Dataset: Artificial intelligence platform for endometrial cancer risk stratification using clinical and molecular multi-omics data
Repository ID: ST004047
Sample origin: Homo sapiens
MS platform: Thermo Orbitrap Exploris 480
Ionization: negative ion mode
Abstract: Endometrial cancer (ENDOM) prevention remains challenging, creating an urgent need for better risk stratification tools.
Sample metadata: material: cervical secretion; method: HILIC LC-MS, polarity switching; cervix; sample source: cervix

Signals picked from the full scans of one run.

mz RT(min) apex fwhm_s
117.929 0.29 3.2e6 6
90.010 0.35 2.5e7 2
666.059 0.35 2.3e7 3
141.021 0.35 1.3e7 3
498.930 0.35 7.2e6 3
169.016 0.35 6.2e6 3
192.032 0.35 6.1e6 3
180.032 0.35 5.5e6 3
167.036 0.35 4.5e6 3
118.005 0.35 4.4e6 3
165.021 0.35 3.6e6 3
148.953 0.36 3.1e7 3
98.949 0.36 1.3e7 3
116.025 0.36 1.0e7 3
144.020 0.36 5.8e6 3
100.946 0.36 4.2e6 3
132.020 0.36 4.1e6 4
156.971 0.36 3.2e6 3
188.986 0.37 1.1e8 3
259.010 0.37 5.9e7 3
93.009 0.37 3.4e7 3
94.005 0.37 1.2e7 3
435.102 0.37 9.0e6 3
509.331 0.37 8.4e6 3
341.179 0.37 7.8e6 3
327.164 0.37 6.1e6 2
437.055 0.37 5.3e6 3
439.070 0.37 3.9e6 5
230.997 0.37 3.6e6 3
489.278 0.37 3.3e6 3
293.179 0.38 4.5e8 3
187.007 0.38 3.4e8 3
172.991 0.38 3.1e8 3
337.205 0.38 2.4e8 3
321.210 0.38 3.7e7 3
421.226 0.38 3.4e7 3
365.237 0.38 2.3e7 3
93.035 0.38 1.4e7 2
279.163 0.38 1.3e7 3
199.007 0.38 1.2e7 3
107.050 0.38 8.3e6 3
79.957 0.38 7.9e6 5
368.977 0.38 6.8e6 2
349.242 0.38 5.5e6 3
119.025 0.38 4.5e6 3
96.960 0.38 4.0e6 2
265.148 0.39 8.9e8 3
309.174 0.39 3.6e8 3
465.304 0.39 2.3e8 3
381.232 0.39 1.1e8 3
409.263 0.39 1.1e7 3
323.190 0.39 7.0e6 3
79.957 0.39 6.9e6 6
297.243 0.39 6.5e6 4
203.002 0.39 4.8e6 8
463.288 0.39 3.7e6 3
493.335 0.39 3.3e6 3
117.021 0.39 3.1e6 3
126.905 0.41 2.6e9 3
229.011 0.41 4.1e8 3
353.200 0.41 2.7e8 3
380.714 0.41 2.2e8 3
473.283 0.41 8.3e7 3
266.018 0.41 4.5e7 3
186.006 0.41 2.4e7 4
162.903 0.41 1.9e7 3
164.900 0.41 1.4e7 3
479.283 0.41 1.2e7 3
453.086 0.41 1.0e7 3
230.008 0.41 9.4e6 4
437.309 0.41 9.0e6 4
337.740 0.41 5.9e6 5
453.289 0.41 5.7e6 3
269.212 0.41 4.1e6 3
479.319 0.41 3.7e6 3
307.158 0.41 3.4e6 3
339.200 0.42 1.6e9 3
397.226 0.42 9.0e7 3
425.258 0.42 5.6e7 3
252.073 0.42 2.3e7 3
253.809 0.42 2.1e7 3
448.649 0.42 1.1e7 4
279.127 0.42 6.9e6 3
327.907 0.42 3.8e6 4
325.184 0.43 2.4e9 3
311.168 0.43 2.4e9 3
297.153 0.43 8.3e8 3
367.158 0.43 3.4e8 3
485.282 0.43 1.5e8 3
212.002 0.43 1.3e8 3
202.079 0.43 8.9e7 5
183.012 0.43 5.5e7 3
441.253 0.43 4.7e7 2
469.284 0.43 3.6e7 3
213.964 0.43 1.9e7 3
337.185 0.43 1.7e7 3
395.190 0.43 8.1e6 3
481.299 0.43 5.2e6 3
369.174 0.44 1.2e8 3
323.169 0.44 1.6e7 3
283.137 0.44 9.9e6 3
309.153 0.44 9.1e6 5
193.911 0.44 7.9e6 3
315.280 0.44 6.7e6 3
281.143 0.44 6.0e6 3
203.087 0.44 5.1e6 5
160.026 0.45 4.6e6 7
194.910 0.45 4.5e6 6
112.986 0.46 2.9e9 5
248.960 0.46 3.7e7 5
226.978 0.46 2.6e7 3
397.205 0.46 2.1e7 5
135.945 0.46 1.5e7 4
69.999 0.46 1.4e7 4
114.990 0.46 1.2e7 5
226.830 0.46 1.0e7 6
152.978 0.46 6.3e6 5
137.941 0.46 5.9e6 3
212.911 0.46 5.2e6 3
262.880 0.46 3.4e6 3
129.056 0.47 3.7e7 4
236.096 0.47 1.6e7 5
196.011 0.47 1.2e7 4
399.222 0.47 8.1e6 4
529.305 0.47 4.5e6 3
346.242 0.48 4.5e7 3
374.273 0.48 3.7e7 3
373.253 0.48 2.1e7 3
401.284 0.48 1.6e7 3
316.739 0.48 9.6e6 3
82.954 0.48 6.6e6 5
318.737 0.48 5.7e6 5
387.268 0.48 3.4e6 3
405.672 0.49 1.5e7 4
303.200 0.49 1.3e7 4
318.211 0.49 6.4e6 3
332.226 0.49 5.3e6 3
107.025 0.49 5.0e6 2
355.195 0.49 4.8e6 4
360.258 0.49 4.4e6 3
573.331 0.49 3.4e6 3
359.237 0.49 3.0e6 2
238.077 0.50 8.3e7 3
275.169 0.50 7.9e7 4
305.216 0.50 6.3e7 5
115.040 0.50 5.3e7 3
114.936 0.50 3.8e7 2
319.231 0.50 2.4e7 5
215.838 0.50 1.9e7 5
383.153 0.50 1.5e7 3
304.770 0.50 1.3e7 4
306.768 0.50 1.2e7 3
217.836 0.50 9.3e6 5
341.179 0.50 8.5e6 4
477.162 0.50 7.4e6 3
146.908 0.50 7.0e6 3
459.327 0.50 6.3e6 3
395.701 0.50 4.5e6 2
239.075 0.50 4.4e6 3
351.185 0.50 4.1e6 2
435.289 0.50 4.0e6 3
379.194 0.50 3.9e6 3
274.193 0.50 3.8e6 3
213.023 0.50 3.4e6 3
409.311 0.50 3.3e6 3
85.004 0.50 3.1e6 3
277.166 0.52 1.2e8 3
291.200 0.52 8.0e7 3
277.184 0.52 5.3e7 3
337.275 0.52 4.3e7 2
116.934 0.52 3.0e7 3
239.085 0.52 2.5e7 3
233.155 0.52 2.0e7 3
363.185 0.52 1.3e7 3
214.833 0.52 1.2e7 3
211.134 0.52 1.1e7 2
232.011 0.52 1.0e7 8
327.164 0.52 9.5e6 3
255.233 0.52 7.1e6 3
123.902 0.52 7.1e6 3
296.259 0.52 6.9e6 3
91.030 0.52 5.6e6 3
279.233 0.52 5.2e6 3
381.195 0.52 4.9e6 2
201.918 0.52 4.5e6 3
233.103 0.52 3.8e6 2
223.029 0.52 3.8e6 3
124.991 0.52 3.7e6 3
617.357 0.52 3.7e6 3
653.301 0.52 3.5e6 2
281.249 0.52 3.5e6 3
237.839 0.52 3.4e6 3
221.155 0.52 3.3e6 2
374.245 0.53 2.9e8 2
199.007 0.53 1.7e7 3
203.869 0.53 1.6e7 3
309.243 0.53 1.5e7 2
205.867 0.53 1.4e7 3
207.012 0.53 9.8e6 3
246.027 0.53 4.7e6 4
385.169 0.53 3.5e6 3
110.976 0.54 5.7e7 4
437.240 0.54 1.1e7 3
248.133 0.54 1.1e7 3
80.965 0.54 4.9e6 7
150.921 0.54 4.8e6 2
413.200 0.55 1.7e7 4
161.914 0.55 9.5e6 4
146.966 0.55 7.7e6 5
153.982 0.55 7.3e6 3
226.830 0.55 6.4e6 4
188.039 0.56 2.4e7 3
390.268 0.57 4.3e7 3
388.253 0.57 8.6e6 3
293.161 0.57 6.4e6 4
269.212 0.57 5.6e6 3
294.244 0.57 5.3e6 6
473.218 0.57 4.5e6 3
180.034 0.58 4.2e7 3
362.237 0.58 3.1e7 3
171.012 0.58 2.9e7 3
386.237 0.58 4.1e6 3
376.253 0.58 4.1e6 3
92.025 0.58 3.1e6 3
200.014 0.59 2.4e8 3
224.062 0.59 7.4e7 5
356.280 0.59 9.8e6 3
137.024 0.59 8.7e6 3
226.029 0.59 7.9e6 3
225.059 0.59 6.3e6 5
174.023 0.59 4.6e6 3
348.221 0.59 3.7e6 3
156.997 0.59 3.6e6 3
253.217 0.59 3.6e6 2
135.045 0.59 3.6e6 4
221.996 0.59 3.5e6 2
351.163 0.59 3.1e6 5
449.131 0.59 3.0e6 3
316.188 0.60 6.6e6 3
142.958 0.60 6.4e6 2
206.086 0.60 6.2e6 3
193.090 0.60 5.6e6 3
232.059 0.60 4.8e6 3
251.114 0.60 4.0e6 3
355.286 0.60 3.7e6 3
334.206 0.60 3.2e6 2
196.911 0.62 1.6e7 3
372.276 0.62 7.0e6 5
214.029 0.62 4.0e6 3
686.495 0.62 3.3e6 3
365.342 0.63 4.5e7 3
865.502 0.63 1.3e7 3
841.502 0.63 7.1e6 3
225.070 0.63 6.2e6 3
367.359 0.63 5.2e6 3
257.093 0.63 4.6e6 3
514.386 0.63 4.4e6 3
465.370 0.63 4.0e6 3
869.532 0.63 3.4e6 3
370.260 0.63 3.3e6 3
87.009 0.64 1.1e8 3
337.311 0.64 5.0e7 3
119.976 0.64 4.8e7 6
95.952 0.64 1.7e7 3
228.045 0.64 1.1e7 3
263.023 0.64 1.0e7 4
339.327 0.64 1.0e7 3
112.955 0.64 8.7e6 4
301.217 0.64 8.1e6 5
843.517 0.64 7.6e6 3
363.327 0.64 7.5e6 3
324.218 0.64 5.2e6 4
845.532 0.64 4.4e6 3
335.296 0.64 4.3e6 3
333.280 0.64 4.0e6 3
308.223 0.64 3.8e6 9
819.517 0.65 4.1e7 3
309.280 0.65 4.0e7 3
311.296 0.65 3.6e7 3
329.249 0.65 1.6e7 2
331.264 0.65 1.2e7 3
185.118 0.65 9.3e6 3
385.169 0.65 6.6e6 6
458.269 0.65 5.5e6 3
303.233 0.66 2.5e8 3
204.923 0.66 8.1e7 2
327.233 0.66 6.8e7 3
206.920 0.66 5.4e7 2
817.502 0.66 5.4e7 3
321.210 0.66 2.7e7 3
305.249 0.66 2.6e7 3
795.517 0.66 2.5e7 3
793.502 0.66 2.3e7 3
307.264 0.66 1.8e7 3
755.522 0.66 1.8e7 2
821.532 0.66 1.7e7 3
194.046 0.66 1.6e7 3
757.538 0.66 1.3e7 4
297.280 0.66 7.9e6 3
753.507 0.66 7.3e6 3
823.546 0.66 7.1e6 2
295.264 0.66 5.1e6 3
427.228 0.66 3.9e6 3
791.485 0.66 3.6e6 3
283.264 0.67 2.3e9 3
281.249 0.67 6.1e8 3
189.034 0.67 4.7e7 3
729.507 0.67 2.5e7 2
596.526 0.67 1.5e7 2
598.542 0.67 1.5e7 2
248.080 0.67 1.4e7 3
797.532 0.67 1.2e7 3
381.337 0.67 7.4e6 4
374.291 0.67 6.2e6 3
594.510 0.67 5.9e6 3
314.270 0.67 4.4e6 3
114.020 0.67 4.0e6 7
279.233 0.68 6.3e8 3
293.179 0.68 1.8e8 3
269.249 0.68 1.4e8 3
769.502 0.68 1.1e8 3
771.517 0.68 1.1e8 3
119.976 0.68 6.4e7 7
246.075 0.68 4.6e7 3
149.987 0.68 4.1e7 4
773.531 0.68 4.0e7 3
267.233 0.68 1.5e7 3
309.040 0.68 1.3e7 3
171.103 0.68 1.2e7 3
167.979 0.68 1.1e7 3
79.957 0.68 8.7e6 13
260.096 0.68 7.7e6 3
411.384 0.68 5.9e6 3
85.725 0.68 3.9e6 3
266.053 0.68 3.6e6 3
117.929 0.68 3.4e6 9
100.934 0.68 3.0e6 10
255.233 0.69 4.6e9 3
253.217 0.69 7.8e7 3
277.217 0.69 4.7e7 3
774.506 0.69 4.7e7 2
745.502 0.69 2.7e7 3
778.538 0.69 2.6e7 2
776.522 0.69 2.4e7 3
305.224 0.69 1.5e7 3
743.486 0.69 1.1e7 2
802.539 0.69 1.1e7 2
561.487 0.69 7.5e6 2
417.182 0.69 7.0e6 3
136.991 0.69 6.3e6 4
453.370 0.69 4.8e6 2
409.369 0.69 4.5e6 4
241.217 0.70 1.6e8 2
175.018 0.70 9.1e7 3
403.262 0.70 5.7e7 3
750.507 0.70 4.7e7 3
299.259 0.70 2.3e7 2
116.929 0.70 2.2e7 9
202.029 0.70 1.8e7 2
222.992 0.70 1.6e7 2
401.246 0.70 1.6e7 2
278.249 0.70 1.5e7 3
296.259 0.70 1.3e7 3
321.220 0.70 9.1e6 2
80.965 0.70 9.0e6 4
584.489 0.70 8.8e6 2
136.943 0.70 8.3e6 3
208.028 0.70 5.6e6 3
337.236 0.70 4.9e6 3
217.029 0.70 4.8e6 2
368.244 0.70 4.7e6 4
227.202 0.72 4.2e8 2
375.231 0.72 1.5e8 3
271.228 0.72 1.1e8 2
83.025 0.72 3.4e7 3
371.173 0.72 2.7e7 2
790.501 0.72 1.2e7 2
225.186 0.72 1.0e7 2
726.507 0.72 9.3e6 2
766.503 0.72 8.1e6 2
249.186 0.72 7.3e6 2
387.185 0.72 6.4e6 4
233.060 0.72 5.9e6 2
225.222 0.72 5.7e6 2
285.243 0.72 4.3e6 2
198.041 0.72 3.4e6 3
313.239 0.73 2.7e7 3
213.186 0.73 2.5e7 3
417.242 0.73 2.2e7 2
214.109 0.73 2.2e7 2
415.226 0.73 1.1e7 3
223.170 0.73 1.0e7 2
420.261 0.73 9.9e6 2
768.517 0.73 7.7e6 3
216.045 0.73 6.3e6 4
236.096 0.73 5.9e6 2
398.273 0.73 5.0e6 3
257.212 0.73 3.6e6 3
883.533 0.73 3.3e6 3
199.170 0.74 2.4e8 2
